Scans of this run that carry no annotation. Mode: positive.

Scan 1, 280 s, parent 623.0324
331.938 Th / 709
351.945 Th / 651
353.941 Th / 521
393.961 Th / 1750
413.967 Th / 1214
415.962 Th / 932
455.981 Th / 1260
457.974 Th / 715
475.987 Th / 1786
477.983 Th / 3213
540.003 Th / 8151
541.007 Th / 864
558.013 Th / 2846
623.032 Th / 9999

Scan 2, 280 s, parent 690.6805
120.039 Th / 1798
229.133 Th / 4433
251.127 Th / 2488
269.085 Th / 2118
323.157 Th / 1792
331.147 Th / 2340
428.206 Th / 9999
429.205 Th / 2270
439.283 Th / 1780
485.238 Th / 1575
485.739 Th / 1244
632.820 Th / 1390
673.341 Th / 1473
682.861 Th / 1448

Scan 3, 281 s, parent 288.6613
70.012 Th / 1896
86.047 Th / 871
110.028 Th / 9999
111.032 Th / 378
116.029 Th / 3100
117.031 Th / 475
138.031 Th / 651
178.104 Th / 3440
206.099 Th / 506
211.119 Th / 462
223.130 Th / 5263
224.134 Th / 515
234.098 Th / 471
251.128 Th / 3457

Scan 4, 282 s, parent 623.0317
289.925 Th / 490
331.939 Th / 818
351.946 Th / 661
393.960 Th / 1794
413.967 Th / 1091
415.963 Th / 1332
455.981 Th / 1624
457.978 Th / 555
475.986 Th / 1560
477.983 Th / 3387
540.002 Th / 8177
541.003 Th / 621
558.013 Th / 2967
623.032 Th / 9999

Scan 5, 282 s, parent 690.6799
120.041 Th / 4250
195.082 Th / 1554
226.095 Th / 1900
229.131 Th / 6650
251.125 Th / 1941
323.157 Th / 2416
331.145 Th / 4589
380.162 Th / 1610
395.218 Th / 1843
428.207 Th / 9999
429.208 Th / 2206
439.279 Th / 2013
682.363 Th / 2326
687.406 Th / 1586

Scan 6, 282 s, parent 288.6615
70.012 Th / 2666
83.011 Th / 537
86.049 Th / 1130
110.028 Th / 9999
116.030 Th / 5107
138.031 Th / 489
178.103 Th / 7089
186.103 Th / 724
187.080 Th / 655
214.101 Th / 531
223.131 Th / 8070
224.135 Th / 1523
251.131 Th / 3383
252.136 Th / 875

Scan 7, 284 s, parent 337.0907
70.013 Th / 1548
84.033 Th / 1620
110.029 Th / 9999
111.033 Th / 732
120.040 Th / 1398
129.063 Th / 1449
130.048 Th / 1050
147.077 Th / 1993
154.052 Th / 716
184.078 Th / 572
217.109 Th / 693
244.143 Th / 2849
266.140 Th / 702
337.094 Th / 859

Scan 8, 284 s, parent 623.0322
289.925 Th / 472
331.939 Th / 839
351.945 Th / 469
393.961 Th / 1295
413.966 Th / 1101
415.961 Th / 991
455.980 Th / 1125
475.988 Th / 1519
477.983 Th / 3039
540.002 Th / 7970
541.008 Th / 729
558.013 Th / 2907
623.031 Th / 9999

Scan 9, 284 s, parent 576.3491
110.029 Th / 6240
116.029 Th / 2566
183.119 Th / 6913
211.118 Th / 7572
217.092 Th / 1297
223.131 Th / 8988
229.130 Th / 3488
235.094 Th / 1662
251.128 Th / 9999
252.131 Th / 1293
314.155 Th / 2580
326.194 Th / 3000
327.196 Th / 1293
576.346 Th / 1902

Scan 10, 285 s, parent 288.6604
70.013 Th / 1232
86.049 Th / 493
110.028 Th / 9999
111.030 Th / 565
116.030 Th / 3620
138.030 Th / 1227
144.047 Th / 459
175.086 Th / 382
178.104 Th / 2702
179.101 Th / 478
183.120 Th / 638
206.103 Th / 909
223.130 Th / 7021
251.129 Th / 3896

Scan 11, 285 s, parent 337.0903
70.012 Th / 2363
84.032 Th / 2093
110.028 Th / 9999
120.038 Th / 1460
129.063 Th / 1545
130.048 Th / 1249
147.076 Th / 2038
153.067 Th / 977
154.051 Th / 768
155.056 Th / 864
217.107 Th / 1066
244.143 Th / 3408
266.142 Th / 821
337.093 Th / 1472

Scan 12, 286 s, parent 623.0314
331.942 Th / 765
351.947 Th / 593
393.959 Th / 1297
395.955 Th / 437
413.968 Th / 1096
415.961 Th / 1070
455.978 Th / 1422
457.977 Th / 558
475.988 Th / 1648
477.982 Th / 2957
540.003 Th / 7692
541.005 Th / 870
558.013 Th / 2961
623.032 Th / 9999

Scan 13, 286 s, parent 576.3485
110.028 Th / 4545
116.029 Th / 2295
183.118 Th / 4973
184.123 Th / 1079
211.118 Th / 8173
217.094 Th / 1449
223.131 Th / 9755
224.136 Th / 1036
229.131 Th / 2275
251.129 Th / 9999
314.151 Th / 1983
326.191 Th / 4143
363.168 Th / 1429
576.354 Th / 1993

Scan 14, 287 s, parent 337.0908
70.012 Th / 2065
84.031 Th / 1960
110.029 Th / 9999
111.033 Th / 785
120.040 Th / 1577
129.064 Th / 1758
130.048 Th / 1755
147.079 Th / 2181
155.057 Th / 1043
231.100 Th / 905
244.142 Th / 2661
248.130 Th / 819
313.166 Th / 788
337.092 Th / 1108

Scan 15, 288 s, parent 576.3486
110.028 Th / 4336
178.104 Th / 1461
183.119 Th / 5991
211.118 Th / 7768
217.095 Th / 1568
223.130 Th / 9999
229.132 Th / 2003
251.128 Th / 7812
252.129 Th / 1457
266.106 Th / 1319
314.158 Th / 1448
326.193 Th / 3679
461.278 Th / 1493
576.350 Th / 1368

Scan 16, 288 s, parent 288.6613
70.013 Th / 1268
86.048 Th / 493
110.029 Th / 9999
111.028 Th / 726
116.029 Th / 2434
138.025 Th / 845
155.058 Th / 927
178.104 Th / 2114
179.107 Th / 1057
183.119 Th / 401
223.130 Th / 5922
224.138 Th / 488
234.097 Th / 520
251.130 Th / 3340

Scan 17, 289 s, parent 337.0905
70.013 Th / 3425
84.032 Th / 2042
93.000 Th / 530
110.028 Th / 9999
111.031 Th / 815
120.040 Th / 1288
129.063 Th / 1105
130.047 Th / 1186
147.078 Th / 2403
155.056 Th / 1031
217.107 Th / 1175
244.143 Th / 2697
266.140 Th / 859
337.089 Th / 1326

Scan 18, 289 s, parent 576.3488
110.030 Th / 2531
178.103 Th / 2330
183.119 Th / 6860
211.118 Th / 5663
212.121 Th / 1247
217.091 Th / 1215
223.130 Th / 9999
224.135 Th / 1919
229.130 Th / 2790
251.128 Th / 7470
314.155 Th / 1644
326.193 Th / 3728
461.280 Th / 2147
576.346 Th / 1457

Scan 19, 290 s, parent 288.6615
70.010 Th / 1553
92.997 Th / 388
95.013 Th / 822
110.028 Th / 9999
116.029 Th / 3393
138.027 Th / 756
178.103 Th / 3979
179.108 Th / 771
206.100 Th / 504
223.129 Th / 6581
224.134 Th / 403
247.101 Th / 388
251.130 Th / 2208
252.130 Th / 509

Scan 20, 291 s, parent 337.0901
70.014 Th / 2418
83.996 Th / 834
84.032 Th / 1040
110.028 Th / 9999
120.040 Th / 1654
129.065 Th / 1658
130.047 Th / 1246
147.077 Th / 1842
155.059 Th / 1124
244.142 Th / 3462
249.111 Th / 882
266.139 Th / 1225
313.175 Th / 876
337.092 Th / 977

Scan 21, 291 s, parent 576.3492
70.012 Th / 978
110.029 Th / 3318
116.029 Th / 1424
183.119 Th / 4384
211.119 Th / 4362
217.093 Th / 1742
223.130 Th / 9999
229.131 Th / 1705
251.129 Th / 5317
252.128 Th / 1351
314.155 Th / 1432
326.192 Th / 3366
461.275 Th / 1329
576.347 Th / 1587

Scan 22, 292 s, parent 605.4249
86.049 Th / 654
110.027 Th / 471
164.050 Th / 892
166.054 Th / 1061
183.119 Th / 476
277.147 Th / 476
278.132 Th / 467
320.210 Th / 462
330.187 Th / 1025
337.083 Th / 970
338.104 Th / 467
364.172 Th / 430
603.407 Th / 503
605.422 Th / 9999

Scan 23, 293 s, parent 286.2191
70.013 Th / 1050
82.002 Th / 690
86.048 Th / 2250
87.049 Th / 559
95.041 Th / 740
110.029 Th / 9999
111.029 Th / 970
116.029 Th / 1672
121.061 Th / 553
132.067 Th / 876
138.029 Th / 914
178.104 Th / 2783
223.131 Th / 2038
251.126 Th / 516

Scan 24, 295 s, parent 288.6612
70.011 Th / 1007
86.049 Th / 1383
110.029 Th / 9999
111.032 Th / 776
112.040 Th / 492
116.029 Th / 3779
138.030 Th / 1036
155.060 Th / 718
178.105 Th / 2095
214.103 Th / 469
223.130 Th / 6025
224.132 Th / 1284
247.063 Th / 492
251.128 Th / 2946

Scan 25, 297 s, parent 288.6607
70.014 Th / 1242
86.048 Th / 601
92.997 Th / 669
110.029 Th / 9999
111.031 Th / 784
116.028 Th / 2347
132.063 Th / 750
174.983 Th / 521
178.102 Th / 3647
181.078 Th / 498
206.104 Th / 504
214.105 Th / 847
223.129 Th / 5825
251.129 Th / 2729

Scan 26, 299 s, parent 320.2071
84.032 Th / 525
103.009 Th / 880
120.041 Th / 9999
121.044 Th / 861
129.060 Th / 570
141.033 Th / 589
149.024 Th / 494
166.053 Th / 1659
175.003 Th / 545
318.229 Th / 494

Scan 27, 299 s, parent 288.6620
70.014 Th / 1074
86.049 Th / 690
95.015 Th / 415
110.028 Th / 9999
111.032 Th / 579
116.029 Th / 2702
138.028 Th / 445
164.049 Th / 451
178.102 Th / 2929
179.104 Th / 1006
183.121 Th / 714
223.129 Th / 5595
234.099 Th / 659
251.130 Th / 1793

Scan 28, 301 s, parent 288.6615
70.012 Th / 1434
110.028 Th / 9999
111.032 Th / 1276
116.028 Th / 4130
138.030 Th / 687
161.077 Th / 542
178.103 Th / 3774
179.107 Th / 482
206.103 Th / 866
223.130 Th / 6352
224.137 Th / 582
234.100 Th / 535
251.130 Th / 3039
286.078 Th / 456

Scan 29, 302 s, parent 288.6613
70.012 Th / 1200
84.032 Th / 507
86.051 Th / 787
97.021 Th / 369
110.029 Th / 9999
111.035 Th / 748
116.030 Th / 2729
139.032 Th / 403
155.059 Th / 487
166.030 Th / 585
178.102 Th / 3388
223.131 Th / 4550
224.131 Th / 580
251.130 Th / 2223

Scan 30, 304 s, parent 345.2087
70.013 Th / 4538
104.949 Th / 2678
104.991 Th / 1251
110.028 Th / 9999
120.040 Th / 1700
127.048 Th / 1266
166.030 Th / 1648
178.103 Th / 1526
214.103 Th / 2357
223.130 Th / 4567
224.132 Th / 1517
229.130 Th / 3418
251.127 Th / 5253
262.959 Th / 1625

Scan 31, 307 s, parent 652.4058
147.041 Th / 895
169.102 Th / 1675
185.135 Th / 1073
197.103 Th / 820
213.135 Th / 1456
217.090 Th / 697
230.090 Th / 1278
244.106 Th / 9999
245.112 Th / 1224
310.193 Th / 649
314.154 Th / 656
337.090 Th / 5898
338.093 Th / 1107
440.245 Th / 1333

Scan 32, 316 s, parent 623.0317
289.925 Th / 495
331.941 Th / 885
351.948 Th / 653
393.958 Th / 1451
413.967 Th / 955
415.963 Th / 1093
455.980 Th / 1472
457.975 Th / 539
475.987 Th / 1763
477.982 Th / 3458
540.002 Th / 7794
541.004 Th / 854
558.014 Th / 2783
623.032 Th / 9999

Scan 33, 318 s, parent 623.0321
331.938 Th / 755
351.945 Th / 634
393.958 Th / 1572
395.958 Th / 510
413.968 Th / 801
415.964 Th / 1199
455.980 Th / 1473
457.977 Th / 520
475.988 Th / 1956
477.983 Th / 3014
540.003 Th / 7977
541.006 Th / 1081
558.014 Th / 2463
623.032 Th / 9999

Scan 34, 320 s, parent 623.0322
289.924 Th / 575
331.939 Th / 630
351.944 Th / 533
393.959 Th / 1382
413.967 Th / 949
415.961 Th / 1005
455.983 Th / 1523
475.988 Th / 1745
477.982 Th / 2964
540.003 Th / 7863
541.004 Th / 1074
558.012 Th / 2642
623.032 Th / 9999

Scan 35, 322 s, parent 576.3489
70.012 Th / 1340
110.027 Th / 4411
116.029 Th / 1421
178.106 Th / 1716
183.120 Th / 5322
211.118 Th / 8017
223.130 Th / 9999
229.130 Th / 1649
251.130 Th / 7245
252.125 Th / 942
326.194 Th / 4602
439.280 Th / 1149
461.281 Th / 1495
576.349 Th / 2593

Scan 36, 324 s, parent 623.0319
289.926 Th / 426
331.937 Th / 535
351.947 Th / 816
353.944 Th / 478
393.960 Th / 1331
413.968 Th / 959
415.964 Th / 1336
455.981 Th / 1575
475.988 Th / 1935
477.983 Th / 3384
540.002 Th / 7618
541.005 Th / 994
558.013 Th / 2983
623.032 Th / 9999

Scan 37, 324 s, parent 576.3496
70.012 Th / 1089
104.948 Th / 1059
110.029 Th / 5566
116.029 Th / 1216
138.030 Th / 1119
178.101 Th / 1560
183.119 Th / 5297
211.118 Th / 7382
223.131 Th / 9999
224.138 Th / 2030
251.128 Th / 9262
252.130 Th / 1634
326.192 Th / 3276
461.278 Th / 1194

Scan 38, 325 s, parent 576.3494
110.028 Th / 5566
178.103 Th / 2051
183.120 Th / 6742
211.119 Th / 6469
212.121 Th / 1326
223.131 Th / 9999
224.135 Th / 1799
229.129 Th / 3247
251.129 Th / 7944
252.136 Th / 1280
326.188 Th / 2081
461.280 Th / 2073
519.256 Th / 1548
576.354 Th / 2317

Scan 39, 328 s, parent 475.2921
104.948 Th / 381
147.083 Th / 413
186.965 Th / 455
228.966 Th / 524
229.135 Th / 423
244.143 Th / 381
251.025 Th / 9999
252.028 Th / 630
307.093 Th / 9418
308.096 Th / 1915
363.159 Th / 9662
364.164 Th / 2047
419.224 Th / 603
473.337 Th / 1201

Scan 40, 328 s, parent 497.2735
104.947 Th / 660
128.914 Th / 317
176.033 Th / 309
186.970 Th / 730
215.065 Th / 272
254.966 Th / 309
268.975 Th / 313
441.208 Th / 2223
442.214 Th / 544
497.273 Th / 9999

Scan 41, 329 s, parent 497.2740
104.949 Th / 446
166.975 Th / 260
186.965 Th / 620
385.158 Th / 298
413.251 Th / 275
441.210 Th / 1743
442.212 Th / 411
497.274 Th / 9999

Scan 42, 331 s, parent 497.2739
104.949 Th / 467
132.949 Th / 246
186.968 Th / 417
364.164 Th / 250
441.209 Th / 1722
442.215 Th / 237
497.274 Th / 9999

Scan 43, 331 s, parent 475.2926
110.029 Th / 241
128.915 Th / 322
251.025 Th / 9032
252.028 Th / 1571
269.033 Th / 279
307.092 Th / 9999
308.097 Th / 1632
325.104 Th / 271
363.159 Th / 8759
364.163 Th / 2086
365.170 Th / 241
419.229 Th / 649
420.226 Th / 421
473.340 Th / 969

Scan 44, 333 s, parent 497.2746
104.949 Th / 151
166.976 Th / 109
176.034 Th / 104
186.965 Th / 206
251.032 Th / 90
252.026 Th / 134
309.102 Th / 203
363.165 Th / 120
365.169 Th / 213
385.139 Th / 186
415.249 Th / 90
441.209 Th / 2722
442.217 Th / 604
497.275 Th / 9999

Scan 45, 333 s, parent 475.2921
147.081 Th / 238
251.025 Th / 9760
252.028 Th / 1451
269.037 Th / 243
307.093 Th / 9999
308.097 Th / 1518
309.097 Th / 270
325.108 Th / 173
363.160 Th / 8876
364.164 Th / 2181
365.167 Th / 217
419.225 Th / 898
420.227 Th / 135
473.341 Th / 651

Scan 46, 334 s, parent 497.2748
104.946 Th / 147
186.966 Th / 200
253.038 Th / 253
307.097 Th / 117
309.106 Th / 226
364.163 Th / 153
365.169 Th / 130
366.163 Th / 117
385.141 Th / 216
386.145 Th / 138
441.209 Th / 3078
442.211 Th / 776
459.222 Th / 242
497.275 Th / 9999

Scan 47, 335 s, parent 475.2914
147.080 Th / 286
174.978 Th / 186
228.960 Th / 192
251.025 Th / 7485
252.030 Th / 892
269.040 Th / 201
307.093 Th / 9999
308.096 Th / 1914
309.097 Th / 207
363.160 Th / 8393
364.165 Th / 2120
365.165 Th / 192
419.227 Th / 657
473.334 Th / 556

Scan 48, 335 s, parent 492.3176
104.949 Th / 590
176.035 Th / 282
186.966 Th / 727
229.138 Th / 484
251.024 Th / 2929
252.027 Th / 621
307.093 Th / 5805
308.096 Th / 1138
363.160 Th / 9999
364.160 Th / 1780
419.226 Th / 2988
420.226 Th / 533
441.206 Th / 877
475.289 Th / 424

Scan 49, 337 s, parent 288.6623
70.014 Th / 845
86.049 Th / 804
110.028 Th / 9999
116.027 Th / 3847
170.986 Th / 632
178.103 Th / 2929
223.132 Th / 6357
251.128 Th / 2544
252.132 Th / 951
287.144 Th / 623

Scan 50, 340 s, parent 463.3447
86.048 Th / 428
118.929 Th / 233
128.069 Th / 224
132.947 Th / 122
134.965 Th / 108
176.036 Th / 123
183.033 Th / 108
217.053 Th / 103
381.340 Th / 114
403.321 Th / 1240
404.323 Th / 441
405.325 Th / 117
409.783 Th / 108
463.345 Th / 9999

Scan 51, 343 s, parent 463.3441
64.924 Th / 551
175.003 Th / 688
176.035 Th / 957
186.967 Th / 929
223.133 Th / 579
229.129 Th / 668
403.318 Th / 1522
463.346 Th / 9999

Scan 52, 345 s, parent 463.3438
118.932 Th / 389
134.967 Th / 447
178.100 Th / 544
223.037 Th / 700
224.041 Th / 389
225.022 Th / 598
228.963 Th / 481
299.048 Th / 909
300.039 Th / 438
315.140 Th / 330
403.323 Th / 1225
404.327 Th / 559
461.360 Th / 335
463.345 Th / 9999

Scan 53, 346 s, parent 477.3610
251.025 Th / 5136
252.024 Th / 543
284.995 Th / 419
299.041 Th / 625
307.094 Th / 6493
308.093 Th / 1412
337.091 Th / 412
363.160 Th / 5522
364.159 Th / 1350
365.166 Th / 309
375.291 Th / 828
420.230 Th / 412
475.321 Th / 594
477.361 Th / 9999

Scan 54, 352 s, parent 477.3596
128.914 Th / 1099
176.035 Th / 749
186.968 Th / 692
228.958 Th / 1018
251.023 Th / 3654
252.031 Th / 646
307.093 Th / 4050
363.160 Th / 3352
364.162 Th / 1350
417.331 Th / 926
419.228 Th / 795
474.279 Th / 1116
475.267 Th / 795
477.359 Th / 9999

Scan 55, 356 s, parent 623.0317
228.961 Th / 570
331.939 Th / 1138
351.949 Th / 541
393.959 Th / 1753
413.968 Th / 1088
415.965 Th / 869
455.981 Th / 1258
457.978 Th / 583
475.986 Th / 1921
477.983 Th / 2633
540.002 Th / 8340
541.004 Th / 799
558.014 Th / 2986
623.032 Th / 9999

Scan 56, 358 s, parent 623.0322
289.924 Th / 679
331.941 Th / 585
351.945 Th / 731
393.959 Th / 1380
413.969 Th / 940
415.963 Th / 879
455.979 Th / 1096
457.973 Th / 594
475.987 Th / 1588
477.983 Th / 2758
540.003 Th / 8962
541.007 Th / 800
558.015 Th / 2933
623.032 Th / 9999

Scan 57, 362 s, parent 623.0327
228.960 Th / 472
331.940 Th / 932
351.947 Th / 570
393.958 Th / 1212
395.956 Th / 536
413.965 Th / 1102
415.963 Th / 920
455.980 Th / 1317
475.985 Th / 1693
477.982 Th / 3079
540.003 Th / 7770
541.006 Th / 733
558.016 Th / 2926
623.033 Th / 9999

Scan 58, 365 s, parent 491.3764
104.948 Th / 1164
162.017 Th / 515
176.036 Th / 685
184.858 Th / 1902
186.967 Th / 648
229.129 Th / 627
244.927 Th / 441
266.874 Th / 574
268.978 Th / 542
307.093 Th / 712
353.070 Th / 611
363.161 Th / 2066
431.357 Th / 823
491.379 Th / 9999

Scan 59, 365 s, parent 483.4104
83.037 Th / 1817
86.049 Th / 7470
100.067 Th / 2379
118.082 Th / 2018
128.067 Th / 1289
185.124 Th / 3772
196.140 Th / 1094
202.153 Th / 9999
203.156 Th / 1106
213.170 Th / 1367
254.226 Th / 2827
282.224 Th / 940
381.337 Th / 3398
382.340 Th / 1069

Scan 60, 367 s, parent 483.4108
83.036 Th / 1509
86.048 Th / 8276
87.052 Th / 648
100.067 Th / 2964
118.082 Th / 3798
128.068 Th / 1129
185.124 Th / 3425
196.139 Th / 732
202.153 Th / 9999
203.156 Th / 1219
254.226 Th / 1752
282.224 Th / 935
381.337 Th / 2971
382.339 Th / 781

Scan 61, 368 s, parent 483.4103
83.037 Th / 1778
86.048 Th / 9999
100.068 Th / 4030
104.948 Th / 1022
118.082 Th / 5405
128.069 Th / 1131
184.858 Th / 1236
185.124 Th / 3120
202.154 Th / 9926
203.157 Th / 1778
213.171 Th / 1321
254.225 Th / 1474
381.336 Th / 3737
382.344 Th / 951

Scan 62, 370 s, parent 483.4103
83.037 Th / 1345
86.048 Th / 9999
100.068 Th / 3420
104.949 Th / 1132
118.082 Th / 3632
184.859 Th / 1094
185.124 Th / 4362
196.137 Th / 889
202.152 Th / 9096
203.155 Th / 1565
213.173 Th / 889
254.225 Th / 1185
381.339 Th / 4179
382.340 Th / 1139

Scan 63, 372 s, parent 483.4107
83.038 Th / 1160
86.048 Th / 6352
100.066 Th / 2175
118.081 Th / 3137
128.067 Th / 1297
181.053 Th / 1084
185.123 Th / 2986
186.127 Th / 801
186.968 Th / 916
196.141 Th / 1076
202.153 Th / 9999
254.231 Th / 1694
282.220 Th / 878
381.340 Th / 2306

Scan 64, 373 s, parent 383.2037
104.947 Th / 1415
127.047 Th / 537
134.964 Th / 507
162.017 Th / 764
184.859 Th / 1709
185.861 Th / 764
209.055 Th / 696
301.195 Th / 9999
302.200 Th / 1883
381.178 Th / 673

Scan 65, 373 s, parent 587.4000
176.031 Th / 482
184.857 Th / 905
226.851 Th / 517
228.959 Th / 482
242.822 Th / 735
279.139 Th / 1081
403.308 Th / 453
505.394 Th / 9999
506.396 Th / 3034
507.391 Th / 905
519.258 Th / 1593
520.265 Th / 735
558.012 Th / 570
585.417 Th / 817

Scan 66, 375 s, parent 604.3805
184.859 Th / 200
261.101 Th / 106
266.871 Th / 112
346.779 Th / 153
474.246 Th / 127
519.258 Th / 1963
519.413 Th / 228
520.260 Th / 748
521.269 Th / 258
521.315 Th / 137
546.295 Th / 112
548.320 Th / 623
602.365 Th / 1734
604.381 Th / 9999

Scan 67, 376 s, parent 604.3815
184.860 Th / 851
301.198 Th / 235
337.081 Th / 181
346.772 Th / 337
519.256 Th / 2152
519.410 Th / 966
520.259 Th / 1118
520.411 Th / 424
521.272 Th / 213
546.302 Th / 200
548.322 Th / 853
549.334 Th / 190
602.367 Th / 2678
604.383 Th / 9999

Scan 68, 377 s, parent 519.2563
86.046 Th / 180
104.948 Th / 347
128.067 Th / 256
176.035 Th / 258
184.857 Th / 689
186.964 Th / 232
268.977 Th / 194
395.354 Th / 364
417.337 Th / 2487
418.340 Th / 503
444.380 Th / 237
446.386 Th / 172
517.392 Th / 244
519.256 Th / 9999

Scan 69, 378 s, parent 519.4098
86.048 Th / 100
128.067 Th / 110
128.914 Th / 53
184.859 Th / 124
196.139 Th / 73
213.168 Th / 85
395.352 Th / 110
417.336 Th / 620
418.340 Th / 173
517.450 Th / 54
519.410 Th / 9999

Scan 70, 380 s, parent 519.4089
86.049 Th / 129
104.949 Th / 60
128.070 Th / 106
184.857 Th / 100
186.965 Th / 86
395.355 Th / 76
396.358 Th / 66
417.338 Th / 626
418.337 Th / 190
431.350 Th / 95
519.409 Th / 9999

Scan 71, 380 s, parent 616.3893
120.926 Th / 322
163.978 Th / 603
184.860 Th / 377
453.390 Th / 655
454.390 Th / 218
475.990 Th / 247
477.986 Th / 230
535.321 Th / 1228
536.327 Th / 371
540.001 Th / 450
558.016 Th / 226
560.318 Th / 446
561.326 Th / 218
616.383 Th / 9999

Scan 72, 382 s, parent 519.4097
104.949 Th / 210
128.067 Th / 217
184.859 Th / 357
186.967 Th / 116
244.935 Th / 98
281.085 Th / 88
395.353 Th / 157
417.336 Th / 648
418.347 Th / 297
444.380 Th / 131
517.347 Th / 120
517.379 Th / 235
517.464 Th / 158
519.409 Th / 9999

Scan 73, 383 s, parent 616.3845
104.950 Th / 1050
184.857 Th / 1355
228.958 Th / 1542
268.977 Th / 1286
337.091 Th / 789
393.955 Th / 777
453.383 Th / 622
455.981 Th / 814
477.983 Th / 1000
535.320 Th / 2157
540.003 Th / 2815
558.008 Th / 1510
560.318 Th / 851
616.379 Th / 9999

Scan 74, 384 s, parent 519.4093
86.050 Th / 233
184.861 Th / 497
185.861 Th / 224
186.965 Th / 266
195.069 Th / 211
209.049 Th / 161
226.856 Th / 191
417.336 Th / 619
418.335 Th / 244
479.260 Th / 218
517.375 Th / 218
517.428 Th / 183
517.476 Th / 187
519.410 Th / 9999

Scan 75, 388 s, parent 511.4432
83.037 Th / 2035
86.048 Th / 4719
100.067 Th / 2680
118.082 Th / 3017
128.068 Th / 1002
184.857 Th / 864
185.125 Th / 2776
202.153 Th / 9999
203.159 Th / 1415
213.168 Th / 891
282.259 Th / 729
310.257 Th / 761
409.370 Th / 2335
410.373 Th / 683

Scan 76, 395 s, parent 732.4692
162.873 Th / 69
279.136 Th / 62
446.709 Th / 61
575.500 Th / 450
576.507 Th / 247
577.499 Th / 59
589.517 Th / 252
590.519 Th / 101
651.408 Th / 83
674.388 Th / 136
676.402 Th / 437
677.412 Th / 133
730.453 Th / 2308
732.470 Th / 9999

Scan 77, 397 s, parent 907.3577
124.046 Th / 70
515.199 Th / 59
768.307 Th / 84
808.325 Th / 79
886.372 Th / 137
887.385 Th / 223
888.386 Th / 56
907.358 Th / 9999

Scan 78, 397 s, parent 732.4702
575.502 Th / 968
576.501 Th / 370
589.519 Th / 298
590.522 Th / 224
651.410 Th / 305
652.418 Th / 118
674.399 Th / 240
675.393 Th / 148
676.407 Th / 331
677.414 Th / 168
729.508 Th / 142
730.352 Th / 116
730.456 Th / 5986
732.470 Th / 9999

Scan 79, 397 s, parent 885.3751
91.008 Th / 578
119.044 Th / 5200
495.129 Th / 1157
571.159 Th / 975
649.212 Th / 2206
689.244 Th / 2639
690.246 Th / 757
767.295 Th / 4780
768.297 Th / 1587
769.299 Th / 595
807.329 Th / 3984
808.328 Th / 2125
809.343 Th / 702
885.376 Th / 9999

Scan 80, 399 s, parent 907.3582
124.044 Th / 177
247.147 Th / 210
351.208 Th / 147
369.178 Th / 172
446.714 Th / 149
527.280 Th / 185
546.627 Th / 212
710.411 Th / 166
744.463 Th / 168
768.299 Th / 206
887.387 Th / 204
905.512 Th / 179
907.359 Th / 9999

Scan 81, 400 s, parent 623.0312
184.860 Th / 1808
331.938 Th / 754
351.948 Th / 750
393.957 Th / 1304
411.975 Th / 697
413.969 Th / 1128
415.966 Th / 1201
455.977 Th / 1595
475.986 Th / 2011
477.981 Th / 3319
540.003 Th / 9608
541.010 Th / 1401
558.011 Th / 3501
623.034 Th / 9999

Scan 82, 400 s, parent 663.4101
109.058 Th / 92
184.860 Th / 222
279.141 Th / 110
346.773 Th / 91
495.257 Th / 113
509.451 Th / 181
520.262 Th / 96
523.467 Th / 592
524.471 Th / 153
551.281 Th / 78
551.323 Th / 168
607.347 Th / 662
608.348 Th / 184
663.410 Th / 9999

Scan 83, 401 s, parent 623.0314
184.858 Th / 986
331.939 Th / 1146
393.959 Th / 1491
413.965 Th / 933
415.964 Th / 1093
455.978 Th / 1418
457.976 Th / 773
475.987 Th / 2256
477.982 Th / 3268
478.983 Th / 716
540.001 Th / 8587
541.007 Th / 906
558.013 Th / 2846
623.031 Th / 9999

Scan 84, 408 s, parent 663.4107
184.860 Th / 399
279.136 Th / 435
407.230 Th / 157
408.235 Th / 156
495.249 Th / 317
509.453 Th / 118
523.467 Th / 705
524.474 Th / 235
551.328 Th / 249
607.346 Th / 715
608.353 Th / 172
660.469 Th / 151
661.497 Th / 238
663.409 Th / 9999

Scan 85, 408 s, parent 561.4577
104.947 Th / 149
184.860 Th / 967
229.127 Th / 137
282.260 Th / 163
346.773 Th / 150
360.173 Th / 144
459.385 Th / 371
460.388 Th / 154
501.379 Th / 198
519.253 Th / 444
558.439 Th / 150
559.433 Th / 216
559.516 Th / 1704
561.459 Th / 9999

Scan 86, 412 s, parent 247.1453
83.009 Th / 526
104.945 Th / 533
124.047 Th / 9999
125.053 Th / 820
148.053 Th / 2153
165.079 Th / 1278
166.980 Th / 574
184.861 Th / 1114
189.083 Th / 519

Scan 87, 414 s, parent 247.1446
65.979 Th / 470
104.948 Th / 759
107.923 Th / 422
124.047 Th / 9999
125.048 Th / 446
148.052 Th / 2839
162.875 Th / 633
163.877 Th / 422
184.857 Th / 1784

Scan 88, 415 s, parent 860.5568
176.038 Th / 141
204.892 Th / 143
282.814 Th / 153
342.757 Th / 176
346.775 Th / 164
373.234 Th / 137
666.407 Th / 256
722.474 Th / 890
723.472 Th / 373
779.487 Th / 293
804.491 Th / 258
857.497 Th / 137
858.542 Th / 4350
860.557 Th / 9999

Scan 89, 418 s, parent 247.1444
82.896 Th / 851
107.017 Th / 712
107.923 Th / 490
124.047 Th / 9999
125.048 Th / 1024
147.069 Th / 389
148.053 Th / 1792
184.859 Th / 1313

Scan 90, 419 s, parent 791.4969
184.854 Th / 80
346.768 Th / 56
446.714 Th / 61
735.433 Th / 411
736.446 Th / 94
737.435 Th / 56
788.527 Th / 94
789.537 Th / 65
789.590 Th / 56
791.496 Th / 9999

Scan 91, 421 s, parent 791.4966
679.371 Th / 54
735.430 Th / 325
736.436 Th / 145
737.440 Th / 56
791.497 Th / 9999

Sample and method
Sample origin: Paenibacillus peoriae
Mass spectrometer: impact HD
Preparation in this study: Culture extracts by C18 SPE, resuspended in 80% methanol with amitriptyline standard; UltiMate 3000 UPLC, Kinetex C18 column (50x2.1 mm), Maxis Q-TOF, ESI positive, 5-100% acetonitrile gradient.
Setting: growth temperature 30 C
Strain: DSM 8320
Medium: DSMZ medium 535
Extract: methanol
Project: Untargeted LC-MS/MS bacterial exometabolome
Tags: Natural products
MassIVE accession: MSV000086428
